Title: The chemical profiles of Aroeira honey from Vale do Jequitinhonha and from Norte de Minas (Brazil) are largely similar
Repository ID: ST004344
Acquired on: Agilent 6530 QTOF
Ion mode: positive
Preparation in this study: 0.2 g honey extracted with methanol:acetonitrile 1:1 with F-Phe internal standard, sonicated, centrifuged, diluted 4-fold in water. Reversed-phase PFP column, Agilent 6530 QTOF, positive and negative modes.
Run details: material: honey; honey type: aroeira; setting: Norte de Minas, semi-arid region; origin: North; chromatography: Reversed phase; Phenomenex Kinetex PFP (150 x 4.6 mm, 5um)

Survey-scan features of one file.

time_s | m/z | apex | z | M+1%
440 | 142.086 | 2.4e3 | - | -
440 | 101.039 | 2.3e3 | - | -
440 | 126.043 | 2.2e3 | - | -
441 | 389.178 | 2.4e3 | 1 | 33
441 | 248.129 | 1.3e3 | - | -
441 | 292.118 | 1.6e3 | - | -
442 | 127.039 | 1.4e3 | - | -
442 | 258.172 | 1.5e3 | - | -
443 | 247.109 | 2.8e3 | - | -
443 | 509.177 | 1.1e3 | - | -
443 | 265.024 | 1.6e3 | - | -
443 | 138.964 | 1.0e3 | - | -
444 | 216.125 | 1.1e3 | - | -
444 | 334.143 | 1.7e3 | - | -
444 | 173.107 | 1.5e3 | - | -
445 | 128.144 | 3.1e3 | - | -
445 | 145.077 | 2.7e3 | - | -
445 | 305.114 | 1.9e3 | - | -
446 | 150.027 | 4.7e3 | - | -
446 | 121.030 | 2.8e3 | - | -
446 | 135.053 | 2.2e3 | - | -
446 | 105.034 | 1.7e3 | - | -
446 | 109.101 | 1.5e3 | - | -
446 | 125.928 | 1.1e3 | - | -
446 | 137.060 | 1.1e3 | - | -
446 | 130.088 | 1.1e3 | - | -
446 | 149.060 | 3.7e3 | - | -
446 | 297.240 | 2.1e3 | - | -
446 | 329.171 | 1.9e3 | - | -
446 | 244.944 | 1.4e3 | - | -
446 | 273.185 | 1.2e3 | - | -
446 | 261.042 | 1.2e3 | - | -
446 | 255.269 | 1.0e3 | - | -
447 | 133.065 | 1.7e3 | - | -
447 | 123.100 | 1.1e3 | - | -
447 | 154.050 | 4.2e3 | - | -
447 | 395.182 | 3.4e3 | 1 | 28
447 | 258.169 | 1.5e3 | - | -
447 | 398.183 | 1.2e3 | - | -
447 | 120.907 | 1.1e3 | - | -
447 | 263.124 | 1.1e3 | - | -
448 | 159.067 | 3.7e3 | - | -
448 | 108.081 | 1.3e3 | - | -
448 | 303.145 | 1.1e3 | - | -
449 | 222.113 | 2.0e3 | - | -
449 | 319.165 | 1.3e3 | - | -
449 | 131.067 | 1.3e3 | - | -
449 | 179.070 | 2.5e3 | - | -
449 | 112.956 | 2.0e3 | - | -
449 | 241.107 | 1.4e3 | - | -
449 | 111.047 | 1.1e3 | - | -
450 | 328.138 | 1.2e3 | - | -
450 | 351.078 | 1.1e3 | - | -
450 | 190.087 | 3.9e3 | - | -
450 | 185.110 | 1.7e3 | - | -
450 | 353.304 | 1.4e3 | - | -
451 | 322.129 | 2.0e3 | - | -
451 | 301.188 | 1.2e3 | - | -
451 | 314.132 | 1.1e3 | - | -
451 | 146.060 | 3.4e3 | - | -
451 | 337.088 | 1.2e3 | - | -
452 | 161.060 | 1.9e3 | - | -
452 | 289.117 | 1.8e3 | - | -
452 | 308.114 | 1.5e3 | - | -
452 | 315.153 | 1.3e3 | - | -
452 | 313.129 | 4.8e3 | - | -
452 | 414.271 | 1.9e3 | - | -
452 | 189.076 | 1.4e3 | - | -
452 | 365.136 | 1.3e3 | - | -
452 | 279.120 | 1.2e3 | - | -
452 | 441.297 | 1.2e3 | - | -
453 | 391.285 | 2.8e3 | - | -
453 | 111.044 | 1.4e3 | - | -
453 | 322.201 | 4.9e3 | - | -
453 | 323.206 | 1.9e3 | - | -
453 | 317.115 | 1.2e3 | - | -
454 | 327.109 | 2.2e3 | - | -
454 | 281.101 | 2.1e3 | - | -
454 | 581.096 | 1.7e3 | - | -
454 | 165.055 | 4.6e3 | - | -
454 | 391.204 | 1.7e3 | - | -
454 | 545.126 | 1.6e3 | - | -
454 | 542.182 | 1.2e3 | - | -
454 | 273.121 | 1.0e3 | - | -
455 | 137.060 | 5.2e3 | - | -
455 | 109.066 | 1.8e3 | - | -
455 | 502.196 | 1.7e3 | - | -
455 | 311.111 | 1.4e3 | - | -
455 | 164.071 | 1.3e3 | - | -
456 | 502.190 | 1.9e3 | - | -
457 | 152.981 | 1.9e3 | - | -
457 | 244.943 | 1.6e3 | - | -
457 | 140.956 | 1.4e3 | - | -
457 | 158.997 | 1.1e3 | - | -
458 | 310.093 | 2.0e3 | - | -
458 | 227.125 | 1.8e3 | - | -
458 | 134.097 | 1.3e3 | - | -
458 | 207.031 | 1.2e3 | - | -
458 | 298.097 | 2.4e3 | 1 | 30
458 | 202.086 | 1.7e3 | - | -
